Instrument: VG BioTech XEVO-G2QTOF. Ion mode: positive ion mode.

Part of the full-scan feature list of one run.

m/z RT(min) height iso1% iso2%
163.941 13.38 3.1e2 - -
182.959 13.38 3.4e2 - -
111.020 13.38 2.8e2 - -
128.951 13.39 4.1e2 - -
142.961 13.40 4.4e2 - -
182.964 13.40 3.4e2 21 -
182.960 13.41 3.3e2 - -
158.005 13.41 3.2e2 - -
163.941 13.41 3.7e2 - -
143.962 13.42 4.7e2 - -
118.939 13.42 3.2e2 - -
145.930 13.43 3.2e2 - -
176.972 13.44 3.5e2 - -
184.990 13.45 3.2e2 - -
182.961 13.45 3.5e2 - -
143.960 13.46 5.8e2 - -
142.961 13.46 3.7e2 - -
111.022 13.46 2.8e2 - -
176.974 13.49 2.7e2 - -
128.948 13.49 3.6e2 - -
145.931 13.49 4.0e2 - -
139.962 13.50 3.3e2 - -
128.950 13.50 3.2e2 - -
145.954 13.51 3.5e2 - -
176.972 13.51 2.8e2 - -
145.931 13.51 3.2e2 - -
118.944 13.52 5.0e2 - -
163.943 13.52 3.0e2 - -
158.003 13.52 2.8e2 - -
154.969 13.53 3.3e2 - -
176.975 13.53 2.8e2 - -
139.963 13.54 3.4e2 - -
117.934 13.55 4.2e2 - -
182.961 13.56 3.1e2 - -
163.940 13.56 4.5e2 - -
182.961 13.57 2.7e2 17 -
117.933 13.58 3.5e2 - -
146.936 13.58 2.8e2 - -
145.930 13.58 3.1e2 - -
176.972 13.60 4.3e2 - -
